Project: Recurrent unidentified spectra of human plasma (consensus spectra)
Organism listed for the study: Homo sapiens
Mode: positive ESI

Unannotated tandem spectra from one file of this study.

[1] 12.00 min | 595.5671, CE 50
mz,Abund
70.065,634
84.045,175
84.081,999
86.096,351
110.071,538
129.102,676
157.097,93
183.149,147
239.114,84
240.134,81
246.156,80
251.150,89
267.109,151
362.182,81

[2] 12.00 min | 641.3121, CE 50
mz,Abund
199.068,223
256.090,292
268.090,272
282.105,279
286.100,999
310.100,252
312.152,156
328.111,452
369.138,203
385.132,213
397.132,608
398.116,146
399.185,290
415.143,909

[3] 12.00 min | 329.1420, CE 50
mz,Abund
72.080,253
84.044,176
86.096,999
90.091,72
164.070,59
202.050,68
224.034,72
242.045,170
260.055,65
268.060,180
283.263,98
286.071,124
316.118,62
325.082,133

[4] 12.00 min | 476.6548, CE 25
mz,Abund
70.065,999
84.044,152
84.081,607
86.096,757
102.055,221
110.071,175
129.102,446
246.156,167
324.666,405
389.187,155
391.861,501
392.195,349
435.250,179
473.451,143

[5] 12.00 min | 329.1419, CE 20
mz,Abund
72.081,36
86.096,598
87.100,25
89.060,34
133.086,33
265.122,21
283.175,27
283.263,22
305.132,29
311.132,61
320.137,999
329.142,381

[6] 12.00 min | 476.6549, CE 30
mz,Abund
70.065,999
84.045,177
84.081,708
86.096,710
102.055,195
110.071,248
129.102,455
171.113,90
183.149,155
246.156,171
324.666,223
389.187,98
391.861,98
446.701,165

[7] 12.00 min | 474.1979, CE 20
mz,Abund
70.065,6
136.075,6
175.034,8
438.221,9
474.198,999

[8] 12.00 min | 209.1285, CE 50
mz,Abund
55.934,42
56.965,468
68.049,95
69.070,73
70.065,40
84.960,999
85.963,36
97.065,40
102.970,271
114.055,79
120.981,138
124.112,39
151.050,55
152.058,107

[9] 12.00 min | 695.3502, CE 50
mz,Abund
56.050,155
70.065,452
74.024,299
84.045,413
84.081,440
86.097,999
102.055,268
129.102,400
131.118,250
166.053,365
183.149,209
195.077,165
213.087,622
240.134,151

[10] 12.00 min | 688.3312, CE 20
mz,Abund
129.102,38
166.053,41
239.150,73
240.135,72
370.244,23
661.324,27
661.659,24
682.327,393
682.658,999
682.991,878
683.324,424
683.657,129
688.331,662

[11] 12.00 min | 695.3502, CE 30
mz,Abund
74.024,104
86.097,579
102.055,154
131.118,242
166.053,999
213.087,216
225.124,108
240.134,93
242.150,310
259.075,153
277.086,646
295.096,283
481.159,99
691.296,159

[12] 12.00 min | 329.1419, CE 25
mz,Abund
72.081,107
84.044,21
86.096,999
87.100,45
89.060,52
102.055,27
133.086,37
250.117,22
265.122,22
283.263,65
305.131,34
311.131,66
320.136,411
329.140,46

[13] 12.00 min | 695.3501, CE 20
mz,Abund
86.097,288
131.118,119
166.053,999
225.123,98
242.150,614
277.085,372
295.096,588
371.193,144
481.160,402
499.287,92
612.371,194
691.296,525
692.299,142
695.350,694

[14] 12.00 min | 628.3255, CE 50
mz,Abund
69.070,52
70.065,120
84.044,57
86.097,999
101.071,55
116.071,53
136.076,720
157.134,469
175.119,112
185.128,108
193.097,262
216.098,86
262.253,49
286.151,49

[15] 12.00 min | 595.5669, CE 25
mz,Abund
84.081,373
129.102,954
242.186,114
246.156,86
324.666,209
325.167,82
389.187,64
391.861,87
535.272,92
535.523,82
591.310,162
591.561,184
591.812,81
595.567,999

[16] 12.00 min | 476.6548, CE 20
mz,Abund
70.065,201
84.081,95
86.096,181
311.189,99
324.666,237
391.861,349
392.195,215
435.250,173
469.846,100
473.250,576
473.450,738
473.651,447
473.851,241
476.655,999

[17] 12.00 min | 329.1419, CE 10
mz,Abund
86.096,28
283.175,11
320.137,227
321.140,10
329.142,999

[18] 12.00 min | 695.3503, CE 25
mz,Abund
86.097,419
131.118,185
166.053,999
225.124,111
242.150,416
259.075,89
277.085,546
295.096,441
371.193,107
406.128,96
463.149,92
481.160,223
612.372,120
691.296,313

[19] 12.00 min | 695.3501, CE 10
mz,Abund
166.053,8
242.150,8
295.096,6
691.298,9
695.350,999

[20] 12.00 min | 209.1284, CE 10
mz,Abund
84.959,98
102.970,32
120.981,15
125.986,282
126.989,42
143.997,476
145.000,75
162.007,51
163.010,15
167.013,39
181.133,21
185.987,22
186.007,26
209.128,999

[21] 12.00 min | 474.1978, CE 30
mz,Abund
70.065,14
86.096,6
129.102,6
136.075,7
175.034,21
176.037,5
382.195,25
438.221,145
439.224,19
456.188,5
474.198,999

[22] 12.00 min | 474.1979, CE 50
mz,Abund
70.065,247
84.081,161
129.102,80
154.086,551
172.097,133
228.123,82
254.147,260
364.185,79
382.194,690
383.198,82
420.211,105
438.221,999
439.224,155
474.198,426

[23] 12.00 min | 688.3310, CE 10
mz,Abund
682.328,30
682.657,83
682.992,54
683.323,13
683.657,16
688.331,999

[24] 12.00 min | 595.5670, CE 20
mz,Abund
84.081,28
129.102,143
242.186,30
324.665,39
389.189,7
503.786,7
535.271,8
535.523,11
587.287,9
591.313,40
591.562,50
591.812,31
592.061,15
595.567,999

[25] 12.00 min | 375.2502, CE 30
mz,Abund
57.068,24
72.079,32
109.100,22
146.981,55
175.033,76
220.905,48
229.143,24
238.916,42
240.911,42
243.087,27
251.125,38
316.985,23
335.166,32
375.250,999

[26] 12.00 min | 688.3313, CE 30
mz,Abund
84.045,167
84.081,192
101.071,171
129.102,999
166.053,388
222.124,159
239.150,812
240.135,571
277.085,149
353.218,208
682.326,144
682.659,247
682.990,234
683.325,145

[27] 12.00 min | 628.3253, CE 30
mz,Abund
86.097,539
136.076,239
157.134,999
158.137,54
175.119,75
185.129,284
193.097,181
221.093,78
242.150,202
249.160,44
334.176,82
377.218,102
405.214,51
523.265,46

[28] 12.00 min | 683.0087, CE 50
mz,Abund
70.065,201
83.061,175
84.045,440
84.081,757
86.097,304
101.071,145
102.055,172
110.072,660
129.102,999
239.150,150
240.134,155
251.150,148
267.109,119
296.159,112

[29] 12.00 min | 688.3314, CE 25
mz,Abund
129.103,169
166.053,112
239.150,215
240.135,182
661.326,111
661.659,93
676.653,59
676.985,66
682.327,484
682.658,999
682.991,932
683.325,482
683.659,207
688.331,144

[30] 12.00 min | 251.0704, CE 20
mz,Abund
56.964,84
97.991,75
116.002,56
143.038,40
161.048,225
175.009,45
177.007,127
179.059,66
184.015,111
187.027,85
196.033,356
205.038,999
209.952,42
223.049,75
